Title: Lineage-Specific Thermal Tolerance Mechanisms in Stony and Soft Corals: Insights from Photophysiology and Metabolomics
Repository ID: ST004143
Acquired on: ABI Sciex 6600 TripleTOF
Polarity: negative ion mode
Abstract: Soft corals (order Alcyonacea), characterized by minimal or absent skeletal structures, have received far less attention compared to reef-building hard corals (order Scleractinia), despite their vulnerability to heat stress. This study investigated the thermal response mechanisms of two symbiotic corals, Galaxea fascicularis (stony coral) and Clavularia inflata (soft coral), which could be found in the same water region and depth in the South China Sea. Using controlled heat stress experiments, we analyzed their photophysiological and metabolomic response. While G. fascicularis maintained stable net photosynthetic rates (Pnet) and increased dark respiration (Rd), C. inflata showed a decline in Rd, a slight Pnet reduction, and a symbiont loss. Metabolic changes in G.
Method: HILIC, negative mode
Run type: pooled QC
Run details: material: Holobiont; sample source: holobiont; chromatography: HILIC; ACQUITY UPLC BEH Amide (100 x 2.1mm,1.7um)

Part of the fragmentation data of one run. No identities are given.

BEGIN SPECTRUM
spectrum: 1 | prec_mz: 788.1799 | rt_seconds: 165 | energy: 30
535.1520=0.077
610.1672=0.037
639.1669=0.057
645.1396=0.108
676.1359=1.000
734.2175=0.025
750.2071=0.434
750.2289=0.082
752.2037=0.612
788.1821=0.191
END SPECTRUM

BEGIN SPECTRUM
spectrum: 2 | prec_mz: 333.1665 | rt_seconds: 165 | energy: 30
41.0151=0.025
41.9993=0.198
112.0834=0.042
258.9167=1.000
258.9337=0.159
260.9165=0.637
END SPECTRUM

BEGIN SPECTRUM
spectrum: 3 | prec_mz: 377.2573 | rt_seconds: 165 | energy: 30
140.0438=0.482
167.0695=1.000
END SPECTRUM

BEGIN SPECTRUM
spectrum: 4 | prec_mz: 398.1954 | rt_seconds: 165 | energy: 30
65.9976=0.947
99.0177=0.580
130.8857=1.000
148.0737=0.354
270.0898=0.479
END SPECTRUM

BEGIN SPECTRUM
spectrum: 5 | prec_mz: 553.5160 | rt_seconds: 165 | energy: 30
125.9443=1.000
END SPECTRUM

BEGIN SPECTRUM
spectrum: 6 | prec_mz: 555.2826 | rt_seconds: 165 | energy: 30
225.0063=0.008
555.2831=1.000
END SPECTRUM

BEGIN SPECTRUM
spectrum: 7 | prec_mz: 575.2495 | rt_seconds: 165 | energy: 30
539.2300=0.044
555.2803=1.000
575.2443=0.399
END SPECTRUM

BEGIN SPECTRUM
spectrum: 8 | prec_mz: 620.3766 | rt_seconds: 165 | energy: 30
59.0167=0.027
218.1005=0.103
283.2426=0.265
301.9746=0.046
327.2281=0.731
546.3350=1.000
END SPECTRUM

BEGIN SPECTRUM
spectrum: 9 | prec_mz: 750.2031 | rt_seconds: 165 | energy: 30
130.8905=0.030
534.1251=0.040
593.1550=0.021
613.2245=0.334
613.2631=0.108
637.1552=0.066
662.2006=0.090
714.4243=0.023
750.1990=1.000
END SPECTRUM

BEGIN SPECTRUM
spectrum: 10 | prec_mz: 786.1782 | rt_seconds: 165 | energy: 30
534.1683=0.022
674.1344=0.636
750.2023=1.000
END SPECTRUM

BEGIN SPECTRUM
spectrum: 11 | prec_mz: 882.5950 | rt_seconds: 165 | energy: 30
674.1235=0.099
814.5828=0.271
814.6127=0.135
830.6030=0.109
832.5460=0.192
832.5853=1.000
832.6094=0.906
832.6485=0.041
882.5909=0.536
END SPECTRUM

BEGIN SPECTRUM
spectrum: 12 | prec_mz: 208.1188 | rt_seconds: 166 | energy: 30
52.0252=1.000
112.0885=0.734
END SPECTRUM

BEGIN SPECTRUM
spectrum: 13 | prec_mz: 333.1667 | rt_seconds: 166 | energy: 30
41.0139=0.049
41.9986=0.158
112.0890=0.226
112.0997=0.081
155.0964=0.057
208.1161=0.110
216.9070=0.045
258.9234=1.000
260.9147=0.271
END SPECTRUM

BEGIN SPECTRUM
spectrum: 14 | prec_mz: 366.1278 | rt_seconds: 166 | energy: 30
57.9945=1.000
112.9605=0.523
117.9728=0.356
124.0412=0.731
214.0324=0.480
END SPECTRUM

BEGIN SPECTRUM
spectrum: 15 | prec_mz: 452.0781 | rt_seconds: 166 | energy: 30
130.0872=0.123
143.1172=0.096
152.9959=0.100
201.1198=0.076
219.9753=0.339
235.9712=0.495
280.9871=0.450
302.9751=0.047
302.9934=0.094
320.9894=0.361
408.0912=0.489
452.0816=1.000
END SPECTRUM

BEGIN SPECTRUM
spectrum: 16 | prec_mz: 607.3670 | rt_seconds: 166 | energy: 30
423.2807=0.068
466.3089=0.020
492.3398=0.503
492.3680=0.073
520.3311=0.080
520.3567=0.043
562.3535=0.022
571.1865=0.022
571.2653=0.034
580.3575=1.000
END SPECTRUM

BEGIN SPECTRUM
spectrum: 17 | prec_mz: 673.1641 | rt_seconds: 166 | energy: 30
356.9791=0.031
531.1550=0.019
534.1670=0.039
535.1664=0.067
561.1345=0.010
562.1405=0.049
563.1691=0.089
578.1792=0.015
593.1428=0.051
593.1657=0.015
593.2351=0.041
613.2169=0.103
613.2419=0.010
621.1942=0.021
622.1528=0.078
623.4556=0.042
637.1513=0.461
637.1866=0.100
637.2078=0.058
637.2339=0.074
646.4406=0.032
673.1714=1.000
END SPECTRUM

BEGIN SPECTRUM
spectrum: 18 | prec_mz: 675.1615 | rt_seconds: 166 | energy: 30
393.3075=0.023
561.1328=0.028
563.1724=0.028
578.1651=0.021
580.1779=0.035
593.1575=0.018
593.2300=0.043
595.1379=0.028
615.2191=0.036
615.2504=0.007
637.1418=0.052
637.1661=0.059
637.1937=0.081
639.1205=0.037
639.1527=0.100
639.1868=0.066
673.1562=0.008
675.1695=1.000
END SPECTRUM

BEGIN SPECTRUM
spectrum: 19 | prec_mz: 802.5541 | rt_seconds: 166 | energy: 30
303.2256=0.043
347.2624=0.037
750.5471=0.041
752.4975=0.109
752.5400=0.335
752.5704=0.143
766.2134=0.041
784.5461=0.683
802.5488=1.000
END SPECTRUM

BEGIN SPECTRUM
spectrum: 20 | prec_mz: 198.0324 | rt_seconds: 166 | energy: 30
57.9760=1.000
END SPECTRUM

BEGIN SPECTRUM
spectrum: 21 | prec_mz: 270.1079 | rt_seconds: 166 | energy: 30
41.9981=0.443
137.0697=1.000
END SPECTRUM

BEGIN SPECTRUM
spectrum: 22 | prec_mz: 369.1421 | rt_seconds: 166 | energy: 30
41.0137=0.057
41.9983=0.206
105.0440=0.037
112.0877=0.227
138.0567=0.063
155.0921=0.423
166.1025=0.177
167.0972=0.046
177.0651=0.111
208.1176=1.000
END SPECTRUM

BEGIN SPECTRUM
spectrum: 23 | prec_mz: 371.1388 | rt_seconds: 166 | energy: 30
41.0149=0.097
41.9988=0.458
59.0178=0.388
75.0062=0.131
112.0922=0.401
155.0955=0.944
161.0471=0.192
208.1136=1.000
208.1252=0.292
275.0394=0.335
END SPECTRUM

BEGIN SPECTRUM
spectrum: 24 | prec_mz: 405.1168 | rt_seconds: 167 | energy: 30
112.0854=0.049
155.0914=0.077
155.0976=0.022
166.0939=0.030
190.0252=0.021
208.1176=1.000
END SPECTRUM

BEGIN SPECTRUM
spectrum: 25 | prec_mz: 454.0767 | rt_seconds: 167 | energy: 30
80.9198=0.233
197.0584=1.000
237.9691=0.200
322.9746=0.582
410.0858=0.131
454.0751=0.207
END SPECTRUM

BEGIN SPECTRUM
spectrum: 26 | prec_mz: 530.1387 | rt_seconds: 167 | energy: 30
70.0262=0.049
148.0064=0.358
155.0352=0.044
198.0417=0.156
201.0704=0.108
242.0792=0.055
244.0850=0.073
255.2280=0.590
255.2556=0.056
480.3025=1.000
494.2287=0.312
END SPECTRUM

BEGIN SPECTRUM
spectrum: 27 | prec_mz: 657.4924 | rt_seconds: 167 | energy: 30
655.3951=0.007
657.4955=1.000
END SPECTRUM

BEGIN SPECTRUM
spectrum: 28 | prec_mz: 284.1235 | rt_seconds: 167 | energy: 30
44.0145=1.000
END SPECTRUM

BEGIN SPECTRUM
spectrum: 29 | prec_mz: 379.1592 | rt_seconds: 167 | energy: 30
59.0147=1.000
131.0937=0.994
206.0384=0.312
END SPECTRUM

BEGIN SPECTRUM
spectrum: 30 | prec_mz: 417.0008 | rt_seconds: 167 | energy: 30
211.9882=0.379
247.9618=0.102
255.9698=0.572
255.9844=0.208
291.9612=1.000
END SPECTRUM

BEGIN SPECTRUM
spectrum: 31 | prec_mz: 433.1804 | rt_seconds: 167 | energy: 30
112.0366=0.219
124.0396=1.000
133.0378=0.398
156.0650=0.992
159.0129=0.436
193.9755=0.096
232.0717=0.316
238.0473=0.426
266.0542=0.563
266.0673=0.113
284.0631=0.233
379.1566=0.471
END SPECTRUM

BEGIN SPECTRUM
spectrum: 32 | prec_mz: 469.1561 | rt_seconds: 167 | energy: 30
125.0334=0.075
145.0406=0.108
197.9722=0.126
301.1414=0.194
379.1587=1.000
415.2235=0.205
END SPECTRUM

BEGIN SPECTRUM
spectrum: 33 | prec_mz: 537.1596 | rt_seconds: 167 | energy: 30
197.0916=0.047
301.1349=0.201
301.1584=0.172
361.1697=0.315
379.1522=1.000
379.1749=0.194
433.1834=0.414
499.2422=0.222
501.2377=0.297
END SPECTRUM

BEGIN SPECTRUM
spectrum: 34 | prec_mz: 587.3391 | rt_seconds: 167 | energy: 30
312.2937=0.293
433.0666=0.415
462.2975=1.000
541.2907=0.696
END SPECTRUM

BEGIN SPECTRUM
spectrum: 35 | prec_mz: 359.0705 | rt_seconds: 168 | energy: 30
43.0019=0.032
57.9757=0.098
59.0131=0.093
112.0106=0.068
154.0442=1.000
166.0132=0.145
198.0363=0.113
217.0085=0.071
255.0217=0.103
279.1204=0.054
302.9229=0.337
END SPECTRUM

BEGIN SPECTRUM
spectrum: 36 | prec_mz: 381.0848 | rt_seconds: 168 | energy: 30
59.0136=0.633
137.0756=0.482
139.0261=0.162
149.0384=0.168
168.0674=0.178
193.9784=0.765
198.0393=0.773
212.0459=1.000
318.8890=0.858
END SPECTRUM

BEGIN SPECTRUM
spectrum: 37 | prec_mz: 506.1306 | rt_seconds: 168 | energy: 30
126.9401=0.084
141.0162=0.264
168.0510=0.144
168.0574=0.241
173.9893=0.049
174.0014=0.098
212.0476=0.595
239.0559=0.803
250.0521=0.293
381.0824=0.145
464.3169=1.000
464.3383=0.480
END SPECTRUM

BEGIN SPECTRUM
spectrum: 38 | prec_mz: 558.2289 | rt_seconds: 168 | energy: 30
253.9941=0.029
260.1182=0.030
283.2635=0.401
508.3353=0.747
520.2425=0.094
522.2537=1.000
END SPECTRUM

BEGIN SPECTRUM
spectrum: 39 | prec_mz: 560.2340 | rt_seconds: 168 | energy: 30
283.2589=0.097
283.2671=0.232
508.3272=0.389
508.3482=0.298
510.3433=0.156
522.2493=0.815
524.2380=0.356
524.2618=1.000
END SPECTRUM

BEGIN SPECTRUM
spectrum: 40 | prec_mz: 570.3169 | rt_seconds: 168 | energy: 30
218.0942=0.075
236.1156=0.052
257.2262=0.217
296.0939=0.058
301.2133=1.000
356.9723=0.128
412.9813=0.034
520.3101=0.290
520.3284=0.271
520.3876=0.039
524.2410=0.078
END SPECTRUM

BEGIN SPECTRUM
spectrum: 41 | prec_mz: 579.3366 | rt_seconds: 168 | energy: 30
464.3137=1.000
464.3463=0.059
552.3279=0.626
552.3607=0.065
END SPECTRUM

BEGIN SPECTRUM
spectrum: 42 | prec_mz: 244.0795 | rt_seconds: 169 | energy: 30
66.0335=0.920
78.0350=1.000
END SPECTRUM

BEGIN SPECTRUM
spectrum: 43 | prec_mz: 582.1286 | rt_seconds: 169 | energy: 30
57.9765=0.085
101.0158=0.190
120.0103=0.195
124.0396=1.000
129.0137=0.632
158.0232=0.852
163.0022=0.057
172.9992=0.981
206.9914=0.433
245.0643=0.174
249.0876=0.105
283.0669=0.037
283.2664=0.262
337.1231=0.123
408.1105=0.765
408.1288=0.292
495.1574=0.273
508.3382=0.502
527.2443=0.307
END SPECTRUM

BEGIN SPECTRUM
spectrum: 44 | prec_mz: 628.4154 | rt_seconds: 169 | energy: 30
132.8815=0.021
146.8663=0.022
218.1035=0.151
236.1036=0.041
236.1241=0.027
259.2440=0.043
311.2664=0.079
365.3223=0.290
409.3040=1.000
628.4178=0.514
END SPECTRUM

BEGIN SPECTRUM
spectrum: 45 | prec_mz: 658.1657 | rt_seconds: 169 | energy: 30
140.0119=0.012
142.9742=0.006
518.1708=0.037
519.1955=0.006
520.1664=0.015
520.2064=0.006
546.1445=0.008
546.1765=0.118
547.1747=0.009
548.2043=0.027
550.1890=0.009
563.1793=0.018
563.1959=0.006
578.1585=0.009
578.2007=0.092
578.2563=0.019
590.1370=0.008
590.1646=0.141
608.1098=0.006
608.1583=0.013
622.1608=0.019
622.1904=0.063
622.2455=0.026
656.4020=0.013
658.1686=1.000
END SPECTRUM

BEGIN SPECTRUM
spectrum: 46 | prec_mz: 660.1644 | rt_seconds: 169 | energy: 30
506.1590=0.012
517.0171=0.024
519.1779=0.006
520.1520=0.012
522.1783=0.018
546.1708=0.080
547.1518=0.018
547.1666=0.049
548.1616=0.055
548.1839=0.043
565.1808=0.050
578.1653=0.009
578.1951=0.076
580.1899=0.025
580.2068=0.022
590.1447=0.013
590.1663=0.124
592.1561=0.042
592.1824=0.057
622.1303=0.020
622.1723=0.020
622.1885=0.013
624.1940=0.066
658.1603=0.047
658.5065=0.027
660.1591=1.000
END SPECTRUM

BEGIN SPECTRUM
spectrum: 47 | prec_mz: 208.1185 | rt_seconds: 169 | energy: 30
90.0014=1.000
END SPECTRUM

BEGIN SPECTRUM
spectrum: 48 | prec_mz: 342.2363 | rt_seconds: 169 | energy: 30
144.1006=0.591
183.0406=1.000
END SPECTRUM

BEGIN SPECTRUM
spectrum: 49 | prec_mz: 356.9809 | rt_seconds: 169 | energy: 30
41.9988=0.512
46.9961=0.271
87.9721=0.185
127.9356=0.670
140.9719=0.352
155.0781=0.492
155.0929=0.123
208.1129=0.997
208.1259=0.427
258.9160=0.159
258.9255=0.477
284.9272=1.000
END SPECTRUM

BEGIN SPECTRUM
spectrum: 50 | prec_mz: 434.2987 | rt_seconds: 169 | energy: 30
255.2364=0.437
258.7585=0.220
361.8845=0.087
398.1856=1.000
END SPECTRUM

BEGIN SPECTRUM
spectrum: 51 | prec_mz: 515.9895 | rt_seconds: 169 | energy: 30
120.0110=0.024
142.9731=0.024
148.0044=0.218
193.9802=0.026
195.9730=0.040
198.0446=0.035
221.1009=0.023
230.0741=0.038
299.9844=0.022
354.9837=0.024
464.2948=0.048
466.3246=1.000
466.4076=0.020
END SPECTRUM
